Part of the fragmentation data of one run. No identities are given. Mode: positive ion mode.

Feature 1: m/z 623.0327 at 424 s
Peak m/z	I
623.0309	1.000
558.0150	0.331
541.0088	0.157
540.0047	0.994
477.9880	0.422
475.9927	0.219
457.9822	0.077
455.9858	0.202
415.9723	0.131
413.9752	0.150
393.9694	0.179
351.9577	0.085
331.9521	0.119
289.9398	0.053

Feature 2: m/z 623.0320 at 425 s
Peak m/z	I
623.0320	1.000
558.0156	0.301
541.0099	0.113
540.0049	0.996
477.9878	0.331
475.9914	0.208
457.9804	0.061
455.9866	0.184
415.9708	0.143
413.9777	0.128
393.9679	0.225
351.9584	0.113
331.9522	0.104
289.9407	0.075

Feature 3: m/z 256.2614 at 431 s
Peak m/z	I
256.2598	1.000
237.1195	0.073
224.1184	0.059
214.2097	0.071
213.1647	0.083
213.1136	0.068
187.0886	0.062
186.0583	0.058
182.1013	0.060
165.0654	0.064
159.1523	0.069
146.1051	0.065
102.0872	0.222
101.0734	0.090

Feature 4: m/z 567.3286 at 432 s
Peak m/z	I
567.3274	1.000
233.1245	0.045
233.1073	0.032
199.1469	0.031
189.0870	0.038
185.1335	0.038
183.1176	0.040
173.1270	0.055
159.1072	0.045
145.1013	0.035
121.0980	0.031
119.0839	0.042
107.0820	0.031
105.0709	0.052

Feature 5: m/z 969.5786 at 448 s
Peak m/z	I
969.5742	1.000
660.3579	0.033
659.3633	0.079
501.3531	0.033
497.3644	0.033
495.3475	0.047
483.3055	0.032
335.2548	0.033
333.2021	0.031
314.2729	0.036
313.2732	0.084
275.2014	0.050
227.1259	0.064
149.0939	0.033

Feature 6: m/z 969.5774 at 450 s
Peak m/z	I
969.5771	1.000
967.5676	0.019
713.3322	0.028
659.3690	0.051
541.3535	0.023
508.4061	0.017
335.2557	0.027
314.2777	0.017
313.2673	0.041
275.2096	0.022
269.1725	0.024
229.1423	0.023
227.1246	0.024
181.1259	0.016

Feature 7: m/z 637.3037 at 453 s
Peak m/z	I
637.3007	0.222
635.2843	0.040
583.2490	0.053
582.2448	0.321
581.2414	1.000
526.1835	0.131
525.1775	0.602
469.1151	0.078
394.0909	0.056
393.0836	0.527
338.0235	0.070
337.0227	0.491
239.0446	0.102
147.1133	0.165

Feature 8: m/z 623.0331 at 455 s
Peak m/z	I
623.0317	0.996
558.0163	0.379
541.0069	0.110
540.0054	1.000
477.9888	0.428
475.9915	0.245
457.9827	0.083
455.9849	0.269
415.9695	0.164
413.9751	0.192
393.9677	0.234
351.9573	0.087
331.9521	0.140
289.9444	0.086

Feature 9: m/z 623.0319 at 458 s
Peak m/z	I
623.0317	0.897
558.0159	0.363
541.0092	0.101
540.0057	1.000
477.9891	0.390
475.9931	0.242
457.9829	0.074
455.9840	0.210
415.9722	0.172
413.9763	0.125
393.9691	0.219
351.9580	0.092
331.9518	0.141
289.9426	0.073

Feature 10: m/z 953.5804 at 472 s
Peak m/z	I
953.5823	1.000
951.5672	0.042
814.5198	0.030
698.3643	0.040
697.3434	0.063
659.3552	0.060
506.3407	0.028
495.3611	0.029
483.3732	0.026
481.3600	0.026
339.2843	0.027
314.2686	0.043
269.1843	0.040
259.2045	0.027

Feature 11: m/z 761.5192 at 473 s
Peak m/z	I
431.3785	0.025
430.3765	0.102
429.3711	0.378
412.3630	0.094
411.3611	0.263
315.1397	0.037
297.1318	0.026
189.1099	0.151
185.0740	0.088
184.0708	1.000
171.0997	0.021
125.0930	0.024
124.9961	0.023

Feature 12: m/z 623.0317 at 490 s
Peak m/z	I
623.0325	1.000
621.4318	0.068
558.0192	0.341
541.0050	0.118
540.0054	0.908
477.9886	0.405
475.9915	0.191
455.9864	0.190
415.9704	0.135
413.9772	0.128
393.9710	0.218
351.9581	0.094
331.9512	0.114
289.9412	0.075

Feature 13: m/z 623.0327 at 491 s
Peak m/z	I
623.0333	0.891
558.0153	0.269
541.0071	0.151
540.0057	1.000
477.9886	0.416
475.9926	0.230
457.9843	0.079
455.9877	0.213
415.9725	0.139
413.9753	0.159
393.9706	0.281
351.9593	0.114
331.9506	0.145
289.9440	0.086

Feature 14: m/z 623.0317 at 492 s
Peak m/z	I
623.0306	0.774
558.0152	0.309
541.0089	0.132
540.0051	1.000
477.9879	0.402
475.9928	0.231
455.9870	0.175
415.9720	0.152
413.9729	0.125
393.9678	0.196
353.9544	0.058
351.9564	0.088
331.9490	0.100
290.9250	0.061

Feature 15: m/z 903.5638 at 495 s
Peak m/z	I
903.5690	0.753
886.5610	0.128
885.5599	0.192
626.2694	0.425
625.2656	1.000
624.2542	0.120
607.2526	0.190
581.2777	0.198
566.2460	0.125
565.2433	0.467
539.2693	0.127
538.2567	0.356
537.2476	0.295
503.2431	0.145

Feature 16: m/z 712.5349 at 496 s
Peak m/z	I
575.5027	0.029
533.4713	0.024
532.4696	0.061
514.4630	0.034
502.4626	0.035
278.2454	0.175
272.2539	0.052
262.2444	0.035
261.2381	0.158
260.2350	1.000
248.2341	0.140
245.2290	0.027
243.2103	0.072
231.2070	0.127

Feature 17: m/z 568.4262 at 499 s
Peak m/z	I
211.1453	0.448
209.1300	0.552
197.1298	0.526
185.1300	0.432
183.1145	0.515
175.1461	0.346
173.1297	0.405
171.1140	0.501
159.1142	0.494
157.0988	0.489
145.0985	1.000
143.0827	0.337
133.0981	0.483
119.0821	0.518

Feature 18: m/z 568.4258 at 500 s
Peak m/z	I
211.1452	0.384
209.1296	0.541
197.1289	0.668
185.1292	0.621
183.1142	0.470
173.1296	0.587
171.1137	0.578
159.1137	0.570
157.0985	0.590
145.0984	1.000
143.0838	0.355
133.0982	0.549
131.0824	0.401
119.0826	0.611

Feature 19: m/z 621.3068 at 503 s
Peak m/z	I
621.3056	0.487
562.2885	0.086
561.2861	0.220
558.0150	0.322
541.0067	0.122
540.0049	1.000
477.9879	0.405
475.9931	0.214
455.9865	0.213
415.9738	0.182
413.9743	0.180
393.9706	0.231
351.9588	0.078
331.9539	0.160

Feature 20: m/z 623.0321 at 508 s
Peak m/z	I
623.0323	1.000
621.3067	0.077
561.2856	0.087
558.0168	0.304
541.0101	0.113
540.0048	0.986
477.9880	0.374
475.9927	0.209
455.9853	0.168
415.9707	0.133
413.9753	0.135
393.9684	0.190
351.9579	0.078
331.9511	0.131

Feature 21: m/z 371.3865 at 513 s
Peak m/z	I
298.3261	0.070
229.1898	0.051
184.0622	0.057
171.1191	0.057
161.1325	0.049
135.1150	0.059
125.1282	0.059
123.1121	0.076
121.0261	0.048
112.1165	0.073
111.1137	0.544
109.0962	0.114
97.0985	1.000
95.0822	0.108

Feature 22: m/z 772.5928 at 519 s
Peak m/z	I
593.5327	0.118
592.5264	0.188
574.5200	0.180
310.2725	0.375
300.2878	0.192
293.2618	0.224
292.2628	1.000
282.2755	0.112
280.2610	0.396
275.2348	0.188
264.2695	0.172
263.2348	0.150
195.0006	0.362
184.0715	0.614

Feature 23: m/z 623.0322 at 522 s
Peak m/z	I
623.0316	0.903
558.0167	0.325
541.0070	0.141
540.0046	1.000
477.9883	0.400
475.9919	0.219
455.9859	0.187
415.9717	0.141
413.9757	0.131
393.9708	0.190
351.9594	0.090
331.9523	0.120
289.9420	0.063
287.9456	0.057

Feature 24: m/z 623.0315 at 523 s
Peak m/z	I
623.0328	0.949
558.0169	0.390
541.0094	0.143
540.0052	1.000
477.9881	0.416
475.9936	0.263
457.9821	0.073
455.9873	0.266
415.9710	0.144
413.9739	0.164
393.9692	0.247
351.9577	0.078
331.9512	0.105
289.9413	0.076

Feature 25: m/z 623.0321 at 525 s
Peak m/z	I
623.0327	0.940
558.0170	0.335
541.0105	0.122
540.0062	1.000
477.9886	0.377
475.9943	0.218
455.9870	0.228
415.9723	0.159
413.9772	0.149
393.9702	0.229
353.9521	0.054
351.9583	0.107
331.9524	0.153
289.9410	0.080

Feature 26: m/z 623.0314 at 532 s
Peak m/z	I
623.0317	0.998
558.0159	0.320
541.0092	0.136
540.0057	1.000
477.9882	0.393
475.9925	0.215
457.9839	0.058
455.9850	0.176
415.9709	0.132
413.9746	0.132
393.9700	0.191
351.9586	0.094
331.9529	0.096
287.9449	0.053

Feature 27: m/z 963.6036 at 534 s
Peak m/z	I
963.5991	1.000
685.3770	0.057
681.3418	0.149
483.3805	0.150
339.2893	0.073
335.2569	0.246
313.2893	0.075
277.2177	0.083
261.2178	0.099
246.1435	0.057
239.0993	0.059
195.1092	0.052
177.1594	0.069
149.1302	0.059

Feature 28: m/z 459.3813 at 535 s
Peak m/z	I
235.1291	0.121
231.1354	0.090
217.1206	0.167
205.1175	0.109
204.1079	0.161
203.1040	1.000
202.0958	0.071
191.1027	0.149
189.0891	0.375
185.0927	0.075
177.0885	0.229
175.0717	0.159
165.0876	0.522
151.0729	0.120

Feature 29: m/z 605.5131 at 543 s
Peak m/z	I
336.2584	0.263
335.2548	0.474
327.2873	1.000
261.2208	0.481
177.1596	0.088
173.1337	0.105
163.1443	0.092
161.1278	0.089
147.1156	0.097
135.1116	0.147
119.0808	0.092
109.0968	0.145
107.0824	0.144
95.0818	0.149

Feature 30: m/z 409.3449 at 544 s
Peak m/z	I
409.3450	1.000
271.2038	0.031
251.1760	0.033
241.1933	0.030
217.1906	0.033
197.1303	0.035
188.1021	0.077
183.1149	0.030
161.0888	0.030
157.0940	0.039
147.1156	0.051
133.0976	0.035
121.0986	0.032
107.0474	0.050

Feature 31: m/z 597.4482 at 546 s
Peak m/z	I
597.4480	0.857
594.2716	0.147
497.3527	0.114
318.2194	0.152
317.2065	1.000
313.1922	0.086
197.1287	0.105
195.1254	0.087
195.0920	0.101
187.1428	0.140
183.1135	0.101
171.1158	0.111
133.0989	0.130
123.0805	0.086

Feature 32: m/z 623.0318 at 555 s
Peak m/z	I
623.0334	0.985
558.0183	0.394
541.0085	0.166
540.0062	1.000
477.9897	0.425
475.9940	0.237
457.9849	0.070
455.9874	0.207
415.9720	0.166
413.9778	0.151
393.9690	0.247
353.9593	0.077
351.9576	0.095
331.9512	0.150

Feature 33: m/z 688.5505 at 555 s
Peak m/z	I
319.1897	0.152
302.1791	0.179
301.1773	0.824
283.2819	0.153
283.1661	0.122
282.2770	0.242
273.1849	0.118
231.1002	0.095
205.1166	0.096
183.1341	0.165
182.1237	0.111
181.1201	1.000
163.1101	0.167
135.1132	0.136

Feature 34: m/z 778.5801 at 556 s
Peak m/z	I
778.5789	1.000
497.3312	0.007
341.3028	0.021
335.2523	0.006
293.2076	0.005
262.2215	0.006
261.2222	0.020
195.1143	0.006
184.0707	0.056
149.1312	0.013
147.1140	0.006
133.1000	0.007
123.0784	0.006
107.0852	0.012

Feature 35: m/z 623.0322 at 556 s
Peak m/z	I
623.0309	0.992
558.0153	0.379
541.0104	0.134
540.0042	1.000
477.9878	0.511
475.9925	0.276
457.9829	0.090
455.9844	0.264
415.9738	0.161
413.9750	0.197
393.9672	0.241
351.9589	0.145
341.3019	0.097
331.9514	0.150

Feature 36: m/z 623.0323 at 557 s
Peak m/z	I
623.0339	1.000
558.0150	0.320
541.0118	0.097
540.0057	0.946
477.9869	0.468
475.9936	0.174
457.9859	0.086
455.9889	0.214
415.9725	0.105
413.9759	0.138
393.9722	0.165
335.2562	0.081
331.9514	0.126
289.9427	0.079

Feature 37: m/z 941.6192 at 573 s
Peak m/z	I
941.6183	1.000
759.4633	0.021
685.3758	0.037
661.3644	0.029
660.3644	0.040
659.3642	0.044
631.2082	0.020
578.5084	0.020
375.1874	0.020
340.2895	0.029
323.1967	0.020
313.2700	0.058
297.2627	0.020
111.1188	0.022

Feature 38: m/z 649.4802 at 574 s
Peak m/z	I
649.4801	1.000
647.3763	0.022
469.3678	0.071
468.3580	0.262
355.2172	0.023
310.3078	0.027
257.1086	0.019
243.0968	0.033
222.1172	0.030
204.1092	0.103
203.1068	0.024
200.0762	0.028
119.0792	0.019
109.0948	0.028

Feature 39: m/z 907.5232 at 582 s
Peak m/z	I
632.2500	0.075
631.2322	0.246
630.2241	0.331
629.2230	0.562
628.2163	0.184
601.2307	0.117
599.2006	0.044
598.2020	0.095
597.1956	0.176
572.1994	0.072
571.2034	0.171
570.2045	0.334
569.2021	1.000
541.2105	0.109

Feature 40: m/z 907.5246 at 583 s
Peak m/z	I
885.5609	0.075
633.2534	0.076
632.2595	0.116
631.2449	0.364
630.2250	0.361
629.2244	0.526
628.2230	0.225
601.2288	0.115
598.1986	0.121
597.1913	0.222
581.2040	0.089
571.2121	0.242
570.2079	0.393
569.2062	1.000

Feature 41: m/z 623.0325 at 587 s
Peak m/z	I
623.0301	0.948
558.0163	0.256
541.0071	0.102
540.0063	1.000
493.9914	0.079
477.9893	0.273
475.9920	0.171
455.9904	0.198
415.9730	0.196
413.9723	0.104
393.9733	0.214
351.9589	0.090
331.9500	0.073
311.9460	0.078

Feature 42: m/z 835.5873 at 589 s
Peak m/z	I
835.5751	0.791
817.5632	0.581
801.5865	0.471
667.4221	0.544
583.5048	0.445
532.3136	0.445
489.3477	0.560
368.1302	0.372
363.1945	1.000
296.1371	0.387
293.2797	0.445
258.1539	0.414
213.1554	0.377
203.1764	0.523

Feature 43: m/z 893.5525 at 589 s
Peak m/z	I
893.5515	0.102
890.5571	0.022
616.2631	0.024
615.2627	0.111
614.2576	0.031
584.2373	0.022
583.2311	0.024
570.2637	0.028
541.2399	0.050
540.2432	0.363
539.2401	1.000
133.1024	0.031

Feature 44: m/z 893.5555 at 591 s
Peak m/z	I
893.5589	0.113
616.2615	0.053
615.2615	0.179
614.2513	0.040
583.2326	0.037
541.2495	0.083
540.2451	0.369
539.2405	1.000
538.2402	0.032

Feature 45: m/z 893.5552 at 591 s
Peak m/z	I
893.5533	0.097
616.2611	0.085
615.2570	0.171
583.2308	0.022
541.2500	0.071
540.2448	0.351
539.2410	1.000

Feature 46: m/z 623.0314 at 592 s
Peak m/z	I
623.0335	0.972
558.0182	0.304
540.0090	1.000
478.9959	0.144
477.9945	0.553
476.0008	0.128
455.9868	0.459
415.9727	0.241
413.9786	0.223
393.9724	0.325
331.9502	0.130
289.9347	0.116
269.9386	0.107
245.9340	0.113

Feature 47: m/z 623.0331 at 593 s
Peak m/z	I
623.0312	0.666
558.0186	0.215
540.0020	1.000
477.9872	0.368
475.9933	0.180
455.9830	0.277
433.3680	0.131
415.9748	0.124
413.9713	0.125
405.3706	0.125
393.9793	0.196
331.9597	0.131
311.9451	0.138
289.9435	0.138

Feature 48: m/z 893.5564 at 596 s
Peak m/z	I
893.5560	0.156
616.2603	0.065
615.2584	0.178
614.2475	0.034
583.2300	0.027
541.2471	0.063
540.2436	0.343
539.2417	1.000

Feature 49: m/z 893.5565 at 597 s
Peak m/z	I
893.5574	0.114
616.2576	0.046
615.2569	0.126
614.2472	0.025
583.2278	0.022
541.2491	0.062
540.2446	0.336
539.2408	1.000

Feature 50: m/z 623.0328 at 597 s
Peak m/z	I
623.0356	0.890
558.0154	0.440
541.0125	0.120
540.0064	1.000
477.9882	0.422
475.9936	0.273
455.9866	0.193
416.9865	0.099
415.9701	0.100
413.9721	0.185
395.9637	0.155
393.9711	0.329
351.9570	0.098
349.9598	0.112

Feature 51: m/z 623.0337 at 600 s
Peak m/z	I
623.0314	0.945
558.0177	0.363
540.0052	1.000
477.9910	0.276
475.9887	0.162
455.9927	0.224
415.9718	0.236
413.9747	0.178
395.9602	0.132
393.9669	0.282
391.9827	0.126
333.9572	0.135
331.9524	0.177
248.9814	0.110

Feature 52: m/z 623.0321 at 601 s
Peak m/z	I
623.0313	0.944
558.0115	0.392
541.0081	0.090
540.0049	1.000
477.9860	0.519
475.9931	0.247
455.9928	0.193
415.9791	0.089
413.9760	0.215
393.9731	0.169
331.9525	0.129
329.9525	0.104
289.9393	0.186
245.9359	0.119

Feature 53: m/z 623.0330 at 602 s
Peak m/z	I
623.0323	0.812
608.5705	0.102
558.0256	0.254
541.0114	0.102
540.0060	1.000
477.9806	0.444
475.9948	0.149
455.9819	0.352
413.9775	0.111
393.9700	0.329
353.9511	0.116
351.9567	0.125
331.9506	0.136
291.9464	0.132

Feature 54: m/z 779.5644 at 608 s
Peak m/z	I
779.5693	1.000
534.4893	0.067
523.3156	0.158
498.3053	0.070
497.3083	0.179
341.3186	0.076
271.1513	0.073
262.2457	0.159
261.2162	0.098
212.0938	0.071
187.0710	0.071
179.1037	0.066
178.1326	0.070
111.1133	0.065

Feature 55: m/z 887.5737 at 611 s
Peak m/z	I
887.5703	0.782
840.4947	0.095
839.4869	0.125
614.4826	0.386
613.4849	0.647
595.2709	0.081
594.2752	0.285
593.2767	1.000
592.2690	0.286
534.2556	0.162
533.2572	0.449
354.2790	0.072
313.2643	0.096
115.0371	0.073

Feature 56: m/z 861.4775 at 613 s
Peak m/z	I
861.4772	1.000
859.2982	0.034
858.6628	0.038
637.4828	0.040
605.2462	0.207
584.2521	0.065
583.2609	0.132
506.3988	0.039
291.0219	0.034
248.9987	0.038
225.1570	0.044
165.0847	0.048
147.1126	0.039
124.0883	0.034

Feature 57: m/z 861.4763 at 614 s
Peak m/z	I
861.4784	1.000
615.5030	0.040
606.2348	0.038
605.2441	0.087
584.2510	0.104
583.2537	0.136
415.3605	0.034
371.2685	0.035
299.2827	0.034
270.9894	0.056
221.1475	0.039
211.1521	0.038
207.0916	0.034
136.1188	0.036

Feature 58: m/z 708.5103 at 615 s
Peak m/z	I
665.4622	0.046
664.4544	0.215
663.4526	0.434
609.3988	0.078
608.3936	0.319
607.3910	0.821
553.3341	0.072
552.3298	0.324
551.3266	1.000
497.2699	0.031
496.2702	0.238
495.2633	0.839
440.2037	0.037
439.2030	0.204

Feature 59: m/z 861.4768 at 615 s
Peak m/z	I
861.4817	1.000
605.2383	0.153
584.2577	0.066
583.2462	0.298
521.2582	0.040
521.1488	0.035
270.9809	0.039
203.1773	0.039
191.1386	0.043
191.1004	0.034
169.0495	0.036
147.1215	0.036
147.0753	0.039
121.0935	0.035

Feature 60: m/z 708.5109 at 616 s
Peak m/z	I
665.4600	0.042
664.4579	0.190
663.4525	0.437
609.3982	0.070
608.3931	0.303
607.3906	0.745
553.3346	0.073
552.3309	0.342
551.3276	1.000
497.2725	0.049
496.2685	0.302
495.2647	0.990
440.2058	0.054
439.2019	0.187

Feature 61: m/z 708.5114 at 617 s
Peak m/z	I
665.4586	0.048
664.4568	0.202
663.4534	0.413
609.3967	0.071
608.3948	0.281
607.3909	0.743
553.3350	0.063
552.3312	0.314
551.3277	0.950
497.2720	0.058
496.2686	0.293
495.2651	1.000
440.2053	0.052
439.2021	0.208

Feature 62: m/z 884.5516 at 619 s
Peak m/z	I
840.4955	0.158
839.4932	0.263
615.4915	0.103
614.4811	0.322
613.4767	1.000
608.2674	0.123
607.2654	0.111
606.2574	0.088
594.2789	0.191
593.2739	0.319
592.2574	0.116
579.2805	0.171
375.2504	0.242
353.2632	0.150

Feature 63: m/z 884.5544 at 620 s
Peak m/z	I
869.5554	0.070
840.4982	0.236
839.4902	0.364
614.4816	0.452
613.4804	1.000
609.2930	0.072
607.2482	0.159
601.2590	0.113
594.2612	0.156
593.2805	0.468
579.2839	0.125
533.2531	0.150
353.2658	0.113
230.9897	0.143

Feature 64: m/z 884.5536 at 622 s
Peak m/z	I
841.4908	0.073
840.5220	0.086
839.4950	0.220
615.4805	0.106
614.4805	0.307
613.4829	1.000
609.2686	0.304
608.2594	0.128
607.2587	0.073
593.2684	0.184
592.2643	0.074
579.2775	0.162
549.2446	0.386
353.2709	0.087

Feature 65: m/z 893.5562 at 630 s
Peak m/z	I
893.5628	0.249
617.2565	0.065
616.2632	0.152
615.2599	0.306
614.2459	0.026
612.2716	0.038
611.2881	0.022
611.2527	0.027
570.2534	0.032
552.2319	0.028
541.2430	0.137
540.2418	0.552
539.2423	1.000
538.2490	0.028

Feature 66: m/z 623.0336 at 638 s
Peak m/z	I
623.0328	1.000
558.0150	0.685
540.0080	0.938
478.9920	0.360
477.9911	0.765
475.9927	0.335
455.9881	0.303
415.9658	0.336
413.9761	0.183
393.9716	0.418
373.9684	0.150
351.9640	0.152
331.9576	0.346
289.9435	0.152

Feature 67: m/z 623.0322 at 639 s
Peak m/z	I
623.0319	0.994
558.0093	0.238
541.0187	0.150
540.0093	1.000
477.9873	0.287
475.9951	0.328
455.9835	0.246
415.9647	0.136
413.9773	0.241
393.9665	0.322
373.9605	0.165
353.9514	0.187
331.9578	0.127
289.9394	0.216

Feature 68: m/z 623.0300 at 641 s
Peak m/z	I
623.0320	0.846
558.0232	0.356
540.9968	0.153
540.0083	1.000
478.9918	0.149
477.9883	0.370
475.9912	0.251
457.9806	0.108
455.9804	0.269
415.9673	0.220
413.9729	0.176
393.9740	0.228
333.0039	0.103
331.9517	0.185

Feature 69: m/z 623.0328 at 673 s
Peak m/z	I
623.0282	0.799
558.0203	0.587
541.0123	0.220
540.0069	1.000
478.9874	0.146
477.9908	0.472
476.0070	0.157
475.9814	0.191
455.9909	0.344
415.9955	0.127
415.9658	0.185
413.9736	0.144
393.9731	0.388
123.9921	0.207

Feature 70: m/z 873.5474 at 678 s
Peak m/z	I
873.5504	0.554
871.5709	0.085
596.2618	0.471
595.2540	1.000
594.2470	0.336
593.2738	0.294
592.2721	0.071
539.2364	0.047
537.2413	0.050
536.2296	0.193
535.2347	0.589
535.1527	0.045
533.2532	0.079
388.1679	0.046

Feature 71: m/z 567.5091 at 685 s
Peak m/z	I
567.5075	0.199
565.5814	0.071
564.6166	0.144
327.3316	0.173
311.3112	0.318
310.3098	1.000
309.3305	0.086
299.2916	0.083
284.2902	0.137
283.2798	0.286
282.2770	0.879
281.2925	0.233
239.0960	0.085
117.0207	0.084

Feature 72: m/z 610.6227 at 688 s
Peak m/z	I
566.5674	0.055
565.5696	0.114
328.3387	0.105
327.3335	0.358
311.3110	0.265
310.3083	1.000
309.3246	0.237
300.3086	0.090
299.3030	0.432
283.2809	0.198
282.2768	0.940
281.2923	0.297

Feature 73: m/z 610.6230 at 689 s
Peak m/z	I
566.5725	0.045
565.5607	0.137
328.3361	0.109
327.3364	0.328
312.3157	0.036
311.3117	0.180
310.3087	0.857
309.3264	0.144
300.3118	0.077
299.3035	0.314
284.2808	0.023
283.2797	0.138
282.2774	1.000
281.2937	0.298

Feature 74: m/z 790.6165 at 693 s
Peak m/z	I
724.8087	0.041
724.6339	0.093
723.6264	0.662
722.6248	1.000
573.4854	0.047
456.2281	0.052
420.2698	0.182
307.2508	0.049
296.2700	0.041
257.0437	0.043
198.9746	0.052
169.0945	0.042
164.0295	0.043
125.1329	0.050

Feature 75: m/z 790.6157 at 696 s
Peak m/z	I
788.6370	0.055
724.6371	0.131
723.6339	0.349
722.6235	1.000
673.4793	0.061
575.5136	0.061
437.3220	0.056
421.2713	0.055
420.2685	0.124
411.3535	0.053
379.2433	0.051
340.2946	0.055
209.1092	0.064
198.9725	0.070

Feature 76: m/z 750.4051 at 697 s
Peak m/z	I
748.6058	0.094
727.3837	0.059
712.3863	0.237
711.3870	0.527
710.3837	0.414
709.3820	1.000
393.0307	0.054
355.2182	0.079
353.2305	0.171
350.1912	0.068
283.2602	0.066
183.0387	0.054
171.0980	0.070
133.9737	0.055

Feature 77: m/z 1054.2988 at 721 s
Peak m/z	I
503.1131	0.151
430.0902	0.132
429.0862	0.229
359.0288	0.417
356.0700	0.304
355.0699	1.000
300.0623	0.222
299.0611	0.513
281.0484	0.130
240.0903	0.120
239.0932	0.535
225.0348	0.160
221.0813	0.193
167.0568	0.214

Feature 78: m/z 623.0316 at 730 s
Peak m/z	I
623.0329	0.957
558.0157	0.272
541.0094	0.110
540.0049	1.000
477.9869	0.450
475.9922	0.237
455.9873	0.217
415.9745	0.204
413.9751	0.215
393.9685	0.244
351.9569	0.094
331.9524	0.122
289.9386	0.075
269.9364	0.085

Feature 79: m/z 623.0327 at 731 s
Peak m/z	I
623.0331	0.778
558.0158	0.247
541.0058	0.153
540.0052	1.000
477.9872	0.370
475.9951	0.183
457.9793	0.069
455.9866	0.208
415.9702	0.146
413.9762	0.091
393.9686	0.213
351.9576	0.080
333.9467	0.064
331.9524	0.087

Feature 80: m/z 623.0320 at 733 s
Peak m/z	I
623.0306	0.742
558.0170	0.395
541.0074	0.106
540.0059	1.000
477.9875	0.469
475.9921	0.285
455.9888	0.153
415.9706	0.139
413.9745	0.144
393.9713	0.249
351.9574	0.099
333.9470	0.120
331.9515	0.163
289.9445	0.081

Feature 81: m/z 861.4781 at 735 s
Peak m/z	I
861.4776	1.000
609.2772	0.110
607.2498	0.095
605.2302	0.172
592.4881	0.064
591.4968	0.092
583.2520	0.302
575.5140	0.058
430.9089	0.061
285.0214	0.100
284.0201	0.095
283.0180	0.880
226.9483	0.175
158.9620	0.052

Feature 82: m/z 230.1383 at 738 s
Peak m/z	I
230.1380	1.000
213.1131	0.037
212.2402	0.048
189.1114	0.194
188.0983	0.039
173.1021	0.033
172.0844	0.125
149.0809	0.199
148.0844	0.505
147.0886	0.031
125.0895	0.049
124.0840	0.386
108.0618	0.054
107.0561	0.099

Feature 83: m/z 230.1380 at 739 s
Peak m/z	I
230.1384	1.000
203.1369	0.017
190.1157	0.042
189.1105	0.162
173.0775	0.023
172.0858	0.057
150.0756	0.021
149.0804	0.205
148.0848	0.354
132.9568	0.019
125.0897	0.066
124.0843	0.575
108.0630	0.018
107.0572	0.198

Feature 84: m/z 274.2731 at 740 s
Peak m/z	I
274.2709	1.000
256.2592	0.085
236.8851	0.053
230.1295	0.057
228.9792	0.065
208.8831	0.101
191.0501	0.063
190.1206	0.058
187.0919	0.057
184.0846	0.054
172.0796	0.062
150.0733	0.055
126.1133	0.075
106.0840	0.061

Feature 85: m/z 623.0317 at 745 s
Peak m/z	I
623.0302	1.000
558.0152	0.332
541.0096	0.134
540.0052	0.960
477.9889	0.339
475.9928	0.204
457.9824	0.061
455.9862	0.196
415.9710	0.122
413.9781	0.132
393.9702	0.236
351.9584	0.063
331.9530	0.115
289.9414	0.072

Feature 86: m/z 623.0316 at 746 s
Peak m/z	I
623.0325	0.988
558.0181	0.319
541.0072	0.132
540.0063	1.000
477.9881	0.411
475.9934	0.222
457.9830	0.076
455.9876	0.207
415.9739	0.154
413.9753	0.141
393.9688	0.219
351.9570	0.071
331.9521	0.097
289.9422	0.054

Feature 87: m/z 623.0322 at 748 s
Peak m/z	I
623.0309	1.000
558.0149	0.330
541.0076	0.123
540.0050	0.953
478.9912	0.050
477.9886	0.381
475.9933	0.212
455.9851	0.156
415.9713	0.136
413.9767	0.130
393.9687	0.234
351.9570	0.076
331.9521	0.097
291.9372	0.049

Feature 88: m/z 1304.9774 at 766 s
Peak m/z	I
1304.9835	0.222
1192.4562	0.072
1052.9525	0.064
897.1907	0.063
713.9635	0.073
703.9598	0.592
702.9603	0.099
701.9611	1.000
685.9474	0.088
684.9442	0.092
683.9689	0.120
683.9368	0.116
622.0273	0.245
351.9460	0.071

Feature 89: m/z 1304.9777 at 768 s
Peak m/z	I
1304.9808	0.246
1008.1061	0.068
889.8873	0.089
726.9893	0.078
724.9840	0.131
711.9810	0.062
711.9428	0.081
703.9636	0.363
702.9647	0.179
701.9591	1.000
685.9025	0.078
683.9642	0.116
622.0323	0.222
586.7443	0.064

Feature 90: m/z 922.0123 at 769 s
Peak m/z	I
922.0112	1.000
841.8550	0.068
747.9518	0.090
711.9220	0.140
666.1537	0.064
662.6620	0.081
626.8364	0.062
622.0239	0.272
507.8731	0.063
499.7560	0.072
301.1595	0.109
268.9636	0.068
185.9552	0.074
178.9753	0.121

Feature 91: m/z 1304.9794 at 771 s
Peak m/z	I
1304.9691	0.144
739.4758	0.065
724.9782	0.054
711.9625	0.160
704.9611	0.042
703.9578	0.358
702.9669	0.159
701.9590	1.000
685.9280	0.052
683.9526	0.144
664.8801	0.040
623.0323	0.070
622.0229	0.190
291.0720	0.045

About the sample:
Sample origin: Atta texana
Instrument: maXis
Setting: fungus garden layer A
Method: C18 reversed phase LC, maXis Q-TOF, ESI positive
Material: fungus garden
Extract: dichloromethane-methanol (2:1)
Project: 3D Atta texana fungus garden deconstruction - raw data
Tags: Atta texana, Fungus-growing Atta texana
MassIVE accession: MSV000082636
